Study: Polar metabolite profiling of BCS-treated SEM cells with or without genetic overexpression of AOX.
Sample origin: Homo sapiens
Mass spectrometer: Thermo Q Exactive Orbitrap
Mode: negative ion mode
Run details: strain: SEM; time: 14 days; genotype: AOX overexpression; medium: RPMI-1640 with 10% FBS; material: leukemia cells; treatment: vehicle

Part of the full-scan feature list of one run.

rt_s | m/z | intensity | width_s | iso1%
16 | 121.029 | 6.5e5 | 26 | -
17 | 115.076 | 6.5e5 | 27 | -
33 | 166.054 | 4.9e5 | 21 | -
40 | 166.054 | 4.7e5 | 4 | -
44 | 121.029 | 7.3e5 | 10 | -
44 | 115.076 | 6.8e5 | 11 | -
51 | 121.029 | 6.5e5 | 7 | -
59 | 166.054 | 4.8e5 | 6 | -
61 | 194.906 | 6.5e5 | 76 | -
61 | 195.906 | 9.5e4 | 78 | -
63 | 272.883 | 2.3e5 | 47 | -
65 | 116.928 | 3.8e5 | 80 | -
66 | 166.054 | 4.7e5 | 8 | -
85 | 166.054 | 4.6e5 | 8 | -
96 | 166.054 | 4.8e5 | 6 | -
102 | 865.509 | 2.9e5 | 8 | 50
102 | 819.522 | 2.5e5 | 6 | -
102 | 867.523 | 2.0e5 | 6 | 58
102 | 821.536 | 1.5e5 | 6 | 44
102 | 647.249 | 1.1e5 | 5 | -
102 | 594.380 | 8.8e4 | 6 | 62
102 | 595.387 | 7.4e4 | 5 | 70
102 | 314.133 | 6.0e4 | 5 | -
103 | 465.305 | 1.5e5 | 6 | 35
104 | 747.521 | 1.0e6 | 6 | -
104 | 484.305 | 1.0e6 | 7 | 32
104 | 775.555 | 3.7e5 | 10 | 68
104 | 534.302 | 2.9e5 | 6 | 25
104 | 773.539 | 2.1e5 | 6 | -
104 | 619.218 | 1.1e5 | 5 | 27
104 | 581.372 | 6.3e4 | 5 | 68
105 | 456.274 | 1.4e5 | 5 | 22
105 | 883.540 | 1.2e6 | 7 | 47
105 | 834.533 | 8.5e5 | 7 | 62
105 | 836.550 | 8.1e5 | 7 | 51
105 | 786.534 | 7.4e5 | 7 | 45
105 | 760.519 | 7.3e5 | 7 | 51
105 | 810.533 | 6.6e5 | 7 | 49
105 | 863.571 | 6.3e5 | 6 | 52
105 | 838.567 | 6.1e5 | 7 | 42
105 | 861.556 | 5.7e5 | 6 | -
105 | 812.549 | 4.7e5 | 7 | -
105 | 911.570 | 3.2e5 | 6 | -
105 | 913.586 | 2.9e5 | 6 | 48
105 | 98.398 | 2.9e5 | 6 | -
105 | 87.619 | 2.1e5 | 7 | -
105 | 909.555 | 1.6e5 | 6 | -
105 | 98.509 | 1.5e5 | 6 | -
105 | 814.564 | 1.5e5 | 6 | -
105 | 462.257 | 1.2e5 | 3 | -
106 | 626.274 | 4.8e5 | 5 | 31
106 | 434.309 | 3.1e5 | 7 | -
106 | 438.991 | 3.0e5 | 7 | -
106 | 393.769 | 2.7e5 | 7 | 42
106 | 516.288 | 9.5e4 | 3 | -
106 | 353.217 | 8.6e4 | 3 | -
106 | 284.259 | 1.4e6 | 7 | -
106 | 750.550 | 1.2e6 | 13 | 44
106 | 312.291 | 9.7e5 | 7 | 20
106 | 183.011 | 8.1e5 | 9 | -
106 | 748.531 | 6.6e5 | 10 | 30
106 | 298.943 | 4.0e5 | 6 | -
106 | 282.280 | 4.0e5 | 4 | -
106 | 323.168 | 3.2e5 | 10 | -
106 | 344.979 | 2.4e5 | 3 | -
106 | 239.060 | 2.3e5 | 4 | -
108 | 764.529 | 8.9e5 | 7 | -
108 | 722.516 | 7.4e5 | 10 | 48
108 | 744.557 | 7.3e5 | 28 | 32
108 | 265.148 | 7.1e5 | 6 | -
108 | 749.194 | 7.0e5 | 9 | -
108 | 339.164 | 3.5e5 | 6 | -
108 | 266.033 | 2.2e5 | 7 | -
108 | 463.264 | 1.3e5 | 7 | -
109 | 325.151 | 1.9e5 | 6 | -
109 | 721.160 | 1.2e6 | 9 | -
109 | 447.135 | 1.1e6 | 9 | 25
109 | 299.148 | 9.8e5 | 7 | -
109 | 742.542 | 7.9e5 | 12 | -
109 | 336.021 | 7.2e5 | 10 | -
109 | 309.153 | 6.3e5 | 7 | -
109 | 383.008 | 6.1e5 | 10 | -
109 | 283.137 | 4.6e5 | 5 | -
109 | 394.007 | 4.4e5 | 6 | -
109 | 269.248 | 4.2e5 | 8 | -
109 | 295.137 | 4.0e5 | 9 | -
109 | 106.995 | 3.1e5 | 7 | -
109 | 325.148 | 3.0e5 | 9 | -
109 | 698.561 | 2.9e5 | 8 | -
109 | 341.180 | 2.6e5 | 6 | -
111 | 288.015 | 2.2e5 | 8 | -
111 | 792.543 | 1.1e6 | 13 | -
111 | 259.984 | 8.4e5 | 10 | -
111 | 94.753 | 7.9e5 | 10 | -
111 | 151.981 | 7.7e5 | 10 | -
111 | 257.989 | 7.5e5 | 7 | -
111 | 815.032 | 7.3e5 | 6 | -
111 | 818.559 | 7.3e5 | 15 | 58
111 | 168.966 | 7.3e5 | 10 | -
111 | 305.019 | 7.2e5 | 10 | -
111 | 868.576 | 7.1e5 | 12 | 40
111 | 870.592 | 7.0e5 | 18 | 72
111 | 105.751 | 7.0e5 | 10 | -
111 | 241.217 | 6.6e5 | 6 | -
111 | 410.978 | 6.1e5 | 9 | -
111 | 281.249 | 6.1e5 | 13 | -
111 | 842.562 | 5.6e5 | 12 | -
111 | 123.999 | 5.1e5 | 9 | -
111 | 363.978 | 5.1e5 | 8 | -
111 | 94.226 | 4.8e5 | 6 | -
111 | 289.024 | 4.6e5 | 8 | -
111 | 336.013 | 4.6e5 | 11 | -
111 | 337.012 | 4.5e5 | 8 | -
111 | 768.554 | 4.4e5 | 10 | -
111 | 94.113 | 4.3e5 | 6 | -
111 | 179.017 | 4.2e5 | 12 | -
111 | 210.041 | 4.2e5 | 7 | -
111 | 225.010 | 3.5e5 | 9 | -
111 | 279.160 | 3.4e5 | 6 | -
111 | 506.978 | 3.1e5 | 7 | -
111 | 341.060 | 3.0e5 | 6 | -
111 | 269.212 | 2.6e5 | 8 | -
111 | 327.163 | 2.5e5 | 12 | -
111 | 110.991 | 1.9e5 | 6 | -
112 | 275.979 | 1.2e6 | 8 | -
112 | 426.992 | 7.8e5 | 10 | -
112 | 422.766 | 7.5e5 | 8 | -
112 | 316.011 | 2.7e5 | 6 | -
112 | 338.106 | 1.7e5 | 7 | -
112 | 848.608 | 9.7e5 | 34 | 58
112 | 185.969 | 7.0e5 | 12 | -
112 | 382.999 | 7.0e5 | 7 | -
112 | 420.033 | 6.7e5 | 8 | -
112 | 798.253 | 6.4e5 | 7 | -
112 | 108.003 | 5.8e5 | 9 | -
112 | 844.576 | 4.6e5 | 6 | -
112 | 832.988 | 4.4e5 | 6 | -
112 | 154.984 | 3.4e5 | 9 | -
112 | 154.996 | 3.2e5 | 7 | -
112 | 271.228 | 2.3e5 | 10 | -
112 | 154.962 | 2.0e5 | 6 | -
113 | 318.998 | 5.7e5 | 8 | -
113 | 423.222 | 4.8e5 | 6 | -
113 | 290.990 | 4.7e5 | 10 | -
113 | 378.798 | 4.4e5 | 6 | -
114 | 227.202 | 1.1e6 | 8 | -
114 | 393.022 | 9.5e5 | 9 | -
114 | 212.002 | 8.5e5 | 10 | -
114 | 847.596 | 8.5e5 | 15 | -
114 | 352.981 | 5.5e5 | 13 | -
114 | 122.991 | 4.2e5 | 13 | -
114 | 793.548 | 4.0e5 | 13 | -
114 | 213.186 | 3.3e5 | 9 | -
114 | 239.129 | 3.2e5 | 9 | -
114 | 237.124 | 3.2e5 | 4 | -
114 | 261.995 | 3.2e5 | 8 | -
114 | 248.080 | 3.1e5 | 12 | -
114 | 336.328 | 2.9e5 | 11 | -
114 | 229.986 | 2.3e5 | 9 | -
114 | 235.170 | 2.0e5 | 3 | -
115 | 332.974 | 3.9e5 | 9 | -
115 | 251.483 | 6.5e5 | 8 | -
115 | 205.160 | 4.0e5 | 10 | -
115 | 765.531 | 2.6e5 | 6 | -
115 | 236.484 | 2.4e5 | 6 | -
115 | 170.995 | 2.1e5 | 12 | -
115 | 422.012 | 1.1e5 | 6 | -
115 | 236.105 | 8.6e4 | 4 | -
116 | 503.972 | 3.4e5 | 9 | -
116 | 277.144 | 1.6e5 | 12 | -
116 | 386.074 | 1.2e5 | 4 | -
117 | 349.977 | 1.0e6 | 9 | -
117 | 239.060 | 6.7e5 | 7 | -
117 | 193.008 | 4.4e5 | 13 | -
117 | 551.957 | 4.4e5 | 9 | -
117 | 227.165 | 1.7e5 | 7 | -
117 | 761.551 | 1.7e5 | 7 | -
117 | 505.969 | 1.6e5 | 7 | -
117 | 394.026 | 1.5e5 | 6 | -
117 | 273.478 | 1.3e5 | 6 | -
117 | 325.167 | 1.1e5 | 9 | -
117 | 200.174 | 9.8e4 | 10 | -
117 | 243.160 | 7.6e4 | 10 | -
117 | 275.165 | 6.8e4 | 6 | -
118 | 269.139 | 1.0e6 | 7 | -
118 | 402.021 | 2.8e5 | 6 | -
118 | 579.936 | 8.2e4 | 6 | -
118 | 350.985 | 7.5e5 | 9 | -
118 | 185.155 | 5.1e5 | 13 | -
118 | 258.007 | 4.3e5 | 6 | -
118 | 216.124 | 4.0e5 | 6 | -
118 | 639.901 | 3.8e5 | 10 | -
118 | 499.099 | 2.9e5 | 6 | 20
118 | 345.099 | 2.1e5 | 9 | -
118 | 806.595 | 1.9e5 | 9 | -
118 | 869.580 | 1.8e5 | 7 | -
118 | 872.605 | 1.6e5 | 21 | -
118 | 469.365 | 1.4e5 | 7 | -
118 | 241.072 | 1.2e5 | 4 | -
118 | 843.565 | 1.1e5 | 10 | -
